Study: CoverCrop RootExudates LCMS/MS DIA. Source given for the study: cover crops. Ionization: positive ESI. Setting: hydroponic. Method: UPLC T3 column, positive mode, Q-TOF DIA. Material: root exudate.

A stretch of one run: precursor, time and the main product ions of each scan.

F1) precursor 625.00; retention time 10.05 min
major (over 30%): [201.0464	278.2482	279.0931	290.2487	371.1627]
moderate (5 to 30%): [84.9596	98.9620	100.0761	227.2017	301.0761	319.2228	365.1470	372.1659	443.2395]

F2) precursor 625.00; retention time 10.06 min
major (over 30%): [201.0469	278.2479	279.0939	290.2480	371.1635]
moderate (5 to 30%): [84.9605	98.9614	100.0762	258.1289	319.2229	330.3154	365.1473	372.1663	615.3145]

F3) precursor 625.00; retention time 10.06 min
major (over 30%): [201.0471	278.2480	279.0941	290.2484	371.1632]
moderate (5 to 30%): [84.9603	98.9614	100.0758	258.1304	319.2226	330.3172	365.1454	372.1668	443.2411]

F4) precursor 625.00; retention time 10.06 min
major (over 30%): [201.0476	278.2488	279.0937	290.2492	371.1635]
moderate (5 to 30%): [84.9600	98.9621	100.0765	131.0856	258.1284	319.2235	330.3169	365.1476	615.3168]

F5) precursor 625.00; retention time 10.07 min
major (over 30%): [201.0468	278.2488	279.0940	290.2485	371.1642]
moderate (5 to 30%): [84.9598	98.9615	100.0764	131.0851	258.1275	319.2227	330.3166	443.2079	615.3165]

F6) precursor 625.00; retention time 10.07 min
major (over 30%): [98.9616	201.0467	278.2480	279.0948	290.2487	371.1631]
moderate (5 to 30%): [84.9593	100.0758	258.1282	301.0780	319.2224	330.3165	443.2066	615.3179]

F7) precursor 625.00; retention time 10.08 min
major (over 30%): [84.9600	98.9613	201.0475	278.2480	279.0939	290.2472	371.1636	443.2068]
moderate (5 to 30%): [100.0760	184.0730	301.0758	319.2241	327.2324	615.3148]

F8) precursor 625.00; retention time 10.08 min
major (over 30%): [84.9602	98.9622	184.0744	201.0466	278.2479	279.0941	290.2482	371.1625	443.2075]
moderate (5 to 30%): [100.0760	124.0872	319.2228	327.2291	615.3164]

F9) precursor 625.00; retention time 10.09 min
major (over 30%): [84.9603	98.9617	184.0737	201.0469	278.2492	279.0936	290.2488	327.2296	371.1626	443.2079]
moderate (5 to 30%): [100.0763	319.2225	341.2668	365.1461]

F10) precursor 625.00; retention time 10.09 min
major (over 30%): [84.9600	98.9610	184.0733	201.0463	278.2491	279.0936	290.2484	327.2296	371.1626	443.2079]
moderate (5 to 30%): [100.0757	301.0764	319.2233	341.2675]

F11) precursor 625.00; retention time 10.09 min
major (over 30%): [84.9599	98.9621	100.0765	184.0738	201.0468	278.2491	279.0942	290.2484	327.2306	371.1629	443.2063]
moderate (5 to 30%): [301.0770	319.2234	341.2665]

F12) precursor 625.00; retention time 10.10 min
major (over 30%): [84.9602	98.9617	184.0735	201.0467	278.2480	279.0946	290.2484	327.2297	371.1629	443.2070]
moderate (5 to 30%): [100.0758	319.2233	341.2679	365.1459]

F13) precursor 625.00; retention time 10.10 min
major (over 30%): [84.9598	98.9620	184.0742	201.0468	278.2486	279.0948	290.2483	327.2299	371.1628	443.2061]
moderate (5 to 30%): [100.0761	319.2224	341.2684	365.1448]

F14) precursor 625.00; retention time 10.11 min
major (over 30%): [84.9602	98.9619	201.0469	278.2491	279.0941	290.2487	371.1630	443.2074]
moderate (5 to 30%): [100.0762	184.0741	319.2234	327.2314	341.2671	365.1463]

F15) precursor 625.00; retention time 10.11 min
major (over 30%): [84.9601	98.9613	201.0469	278.2486	279.0943	290.2494	371.1636	443.2071]
moderate (5 to 30%): [100.0757	301.0772	319.2225	327.2320	341.2654	365.1468]

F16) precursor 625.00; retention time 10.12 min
major (over 30%): [84.9602	98.9619	100.0763	201.0471	278.2487	279.0945	290.2484	371.1631	443.2081]
moderate (5 to 30%): [133.1014	301.0760	319.2227	341.2680	365.1459]

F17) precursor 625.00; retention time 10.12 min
major (over 30%): [84.9600	98.9618	201.0472	278.2481	279.0947	290.2481	371.1628	443.2068]
moderate (5 to 30%): [100.0761	133.1005	173.1329	319.2245	327.2297	341.2654]

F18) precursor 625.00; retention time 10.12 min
major (over 30%): [84.9605	98.9614	201.0470	278.2488	279.0948	290.2483	371.1625	443.2066]
moderate (5 to 30%): [100.0755	131.0851	133.1004	173.1333	319.2212	327.2308]

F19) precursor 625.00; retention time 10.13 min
major (over 30%): [84.9595	98.9620	131.0855	133.1009	173.1333	201.0468	278.2488	279.0938	290.2493	371.1626]
moderate (5 to 30%): [100.0766	319.2234	365.1458	443.2062]

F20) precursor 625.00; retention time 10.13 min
major (over 30%): [84.9598	98.9617	131.0858	133.1006	173.1326	201.0466	278.2483	279.0941	290.2478	371.1628]
moderate (5 to 30%): [91.0545	100.0758	319.2231	327.2311]

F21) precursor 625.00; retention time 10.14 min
major (over 30%): [98.9616	131.0853	133.1007	173.1333	201.0466	278.2482	279.0935	290.2484	371.1622]
moderate (5 to 30%): [84.9602	91.0547	100.0755	319.2239	365.1451]

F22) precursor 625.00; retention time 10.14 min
major (over 30%): [84.9597	98.9617	131.0859	133.1007	173.1331	201.0466	278.2488	279.0944	290.2485	371.1630]
moderate (5 to 30%): [91.0545	100.0757	319.2245	365.1472]

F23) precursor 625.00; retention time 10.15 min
major (over 30%): [98.9621	133.1017	173.1329	201.0463	278.2482	279.0941	290.2482	371.1631]
moderate (5 to 30%): [84.9599	100.0762	131.0853	242.2482	319.2225	365.1461]

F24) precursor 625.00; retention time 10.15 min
major (over 30%): [98.9618	201.0467	278.2480	279.0941	290.2486	371.1628]
moderate (5 to 30%): [84.9599	100.0761	131.0863	133.1015	173.1324	242.2488	319.2220	365.1456]

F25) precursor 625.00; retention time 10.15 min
major (over 30%): [84.9602	98.9619	201.0467	242.2476	278.2482	279.0936	290.2484	371.1631]
moderate (5 to 30%): [100.0761	131.0854	133.1001	319.2210	341.2675	365.1462]

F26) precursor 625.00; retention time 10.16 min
major (over 30%): [84.9600	98.9619	100.0761	201.0470	242.2486	278.2484	279.0936	290.2489	371.1626]
moderate (5 to 30%): [124.0872	301.0759	319.2251	341.2678	365.1471]

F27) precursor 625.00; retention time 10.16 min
major (over 30%): [84.9597	98.9618	100.0759	201.0462	242.2481	278.2487	279.0946	290.2486	371.1638]
moderate (5 to 30%): [302.2493	319.2220	341.2668	365.1458	615.3132]

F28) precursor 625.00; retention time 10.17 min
major (over 30%): [84.9600	98.9614	100.0759	201.0474	242.2490	278.2487	279.0941	290.2485	319.2225	371.1641]
moderate (5 to 30%): [301.0758	328.2997	341.2666	615.3145]

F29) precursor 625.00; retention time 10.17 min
major (over 30%): [84.9604	98.9619	100.0761	201.0470	242.2491	278.2483	279.0943	290.2489	319.2243	371.1633	615.3138]
moderate (5 to 30%): [100.9573	301.0764	341.2676]

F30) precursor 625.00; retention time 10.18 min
major (over 30%): [84.9598	98.9616	100.0757	201.0468	278.2485	279.0940	290.2493	301.0772	319.2220	371.1631	615.3139]
moderate (5 to 30%): [124.0877	302.2498	327.0782]

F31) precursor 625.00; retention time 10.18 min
major (over 30%): [84.9592	98.9619	100.0759	124.0866	201.0473	278.2479	279.0932	290.2487	319.2223	327.0792	355.2825	371.1628	443.2425	615.3129]

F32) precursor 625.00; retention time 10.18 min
major (over 30%): [84.9602	98.9616	100.0765	124.0876	201.0470	278.2483	279.0937	290.2490	302.2479	319.2235	355.2823	371.1642	443.2393	615.3143]

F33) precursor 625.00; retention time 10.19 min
major (over 30%): [84.9594	98.9617	100.0761	187.1107	201.0464	278.2486	279.0937	290.2479	301.0750	319.2210	355.2812	371.1647	443.2406	615.3138]

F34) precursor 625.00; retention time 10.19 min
major (over 30%): [84.9600	98.9615	100.0762	187.1122	201.0462	278.2489	279.0938	290.2485	301.0767	319.2247	355.2824	371.1658	443.2412	615.3152]

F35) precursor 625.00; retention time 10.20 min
major (over 30%): [84.9600	98.9617	100.0759	124.0875	187.1123	201.0473	278.2482	279.0939	290.2482	302.2502	319.2216	371.1676	443.2404	615.3156]

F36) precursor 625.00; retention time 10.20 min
major (over 30%): [84.9596	98.9617	100.0756	124.0875	187.1117	201.0462	278.2482	279.0934	290.2490	319.2224	328.3012	371.1701	443.2417	615.3146]

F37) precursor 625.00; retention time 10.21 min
major (over 30%): [84.9601	98.9616	100.0760	100.9580	201.0464	278.2481	279.0936	290.2485	301.0761	319.2234	327.2301	371.1742	615.3193]
moderate (5 to 30%): [328.3017]

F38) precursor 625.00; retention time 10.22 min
major (over 30%): [84.9599	98.9621	100.0762	100.9583	201.0463	278.2481	279.0940	290.2478	301.0763	319.2219	327.2303	371.1806	390.2995]
moderate (5 to 30%): [371.1630]

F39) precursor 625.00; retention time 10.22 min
major (over 30%): [84.9594	98.9617	100.0760	100.9571	201.0464	278.2485	279.0941	290.2484	302.2499	319.2243	327.2308	371.1773	390.2992	615.3141]

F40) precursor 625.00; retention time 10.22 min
major (over 30%): [84.9599	98.9615	100.0757	100.9578	201.0465	278.2482	279.0934	290.2480	302.2481	319.2241	327.2298	371.1677	390.2990	615.3126]

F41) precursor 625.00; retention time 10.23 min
major (over 30%): [84.9596	98.9617	100.0759	100.9574	201.0465	278.2489	279.0938	290.2481	301.0757	302.2483	319.2243	327.2301	371.1666	390.2997]

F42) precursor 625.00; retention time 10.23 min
major (over 30%): [84.9597	98.9615	100.0756	201.0465	278.2488	279.0944	290.2483	302.2469	319.2235	327.2303	371.1650	388.3944	390.2978	467.2050]

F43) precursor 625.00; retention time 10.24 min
major (over 30%): [84.9598	98.9618	100.0756	201.0470	278.2490	279.0938	290.2495	302.2491	315.2307	319.2248	327.2311	371.1649	388.3949	390.2988]

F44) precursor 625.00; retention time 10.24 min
major (over 30%): [84.9601	98.9616	100.0765	201.0473	278.2486	279.0949	290.2479	315.2307	319.2241	327.2308	371.1658	388.3947	390.2981	467.2076]

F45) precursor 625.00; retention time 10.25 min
major (over 30%): [84.9601	98.9617	100.0765	201.0468	278.2487	279.0943	290.2488	315.2285	319.2232	327.2301	371.1636	388.3944	390.2984	467.2072]

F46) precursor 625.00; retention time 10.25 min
major (over 30%): [84.9598	98.9620	100.0763	201.0474	278.2482	279.0939	290.2470	302.2480	315.2292	319.2249	327.2308	371.1627	390.2990	467.2063]

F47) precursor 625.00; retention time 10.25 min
major (over 30%): [84.9599	98.9619	100.0762	201.0462	278.2492	279.0941	290.2483	302.2477	315.2302	319.2248	327.2307	371.1640	390.2994	467.2056]

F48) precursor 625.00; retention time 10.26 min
major (over 30%): [84.9597	98.9618	100.0755	201.0471	278.2492	279.0941	290.2483	319.2236	327.2307	371.1638	467.2065]
moderate (5 to 30%): [100.9576	124.0883	390.3026]

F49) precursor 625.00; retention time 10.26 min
major (over 30%): [84.9601	98.9618	100.0759	201.0467	278.2493	279.0939	290.2489	319.2245	327.2290	371.1638	467.2052]
moderate (5 to 30%): [100.9573	124.0870	301.0763]

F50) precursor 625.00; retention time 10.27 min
major (over 30%): [84.9601	98.9618	100.0758	201.0468	278.2484	279.0938	290.2482	319.2232	327.2299	371.1631]
moderate (5 to 30%): [100.9574	301.0763	328.3018	467.2059]

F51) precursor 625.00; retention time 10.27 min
major (over 30%): [84.9601	98.9617	100.0762	201.0464	279.0944	290.2475	327.2302	371.1628]
moderate (5 to 30%): [278.2477	301.0757	302.2487	319.2234	365.1477	467.2073]

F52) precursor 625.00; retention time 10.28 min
major (over 30%): [84.9599	98.9616	100.0760	201.0462	278.2491	279.0937	327.2300	371.1623]
moderate (5 to 30%): [100.9576	124.0873	290.2486	301.0757	319.2222	365.1457]

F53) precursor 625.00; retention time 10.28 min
major (over 30%): [98.9616	201.0463	279.0948	371.1632]
moderate (5 to 30%): [84.9603	100.0760	100.9567	278.2492	290.2481	311.2563	319.2240	327.2289	365.1477	372.1667]

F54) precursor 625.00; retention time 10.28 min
major (over 30%): [98.9620	201.0470	279.0942	371.1631]
moderate (5 to 30%): [84.9599	100.0761	278.2489	290.2496	302.2491	311.2542	319.2220	328.3019	365.1465	372.1667]

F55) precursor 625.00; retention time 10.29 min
major (over 30%): [98.9618	201.0467	279.0939	371.1627]
moderate (5 to 30%): [84.9602	100.0763	100.9575	124.0877	278.2486	290.2487	301.0776	319.2257	365.1459	372.1672]

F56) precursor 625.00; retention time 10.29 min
major (over 30%): [98.9616	201.0467	279.0941	371.1627]
moderate (5 to 30%): [84.9594	100.0761	124.0869	228.2315	278.2484	290.2482	301.0757	311.2540	319.2228	365.1452]

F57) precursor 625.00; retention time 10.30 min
major (over 30%): [98.9619	201.0470	279.0937	371.1635]
moderate (5 to 30%): [84.9599	100.0759	124.0878	228.2326	278.2496	290.2488	311.2544	319.2234	365.1455	372.1684]

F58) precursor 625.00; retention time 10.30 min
major (over 30%): [98.9617	201.0462	279.0943	371.1626]
moderate (5 to 30%): [84.9602	100.0759	100.9577	228.2331	278.2484	290.2487	311.2535	319.2228	365.1462	372.1662]

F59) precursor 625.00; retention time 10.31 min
major (over 30%): [98.9614	201.0466	279.0941	371.1628]
moderate (5 to 30%): [84.9602	100.0761	100.9571	228.2327	278.2482	290.2483	319.2237	321.2318	340.3950	365.1458]

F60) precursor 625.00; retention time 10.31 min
major (over 30%): [98.9619	201.0468	279.0949	340.3939	371.1633]
moderate (5 to 30%): [84.9600	100.0758	228.2329	278.2487	290.2486	319.2226	355.2831	365.1473	372.1663]
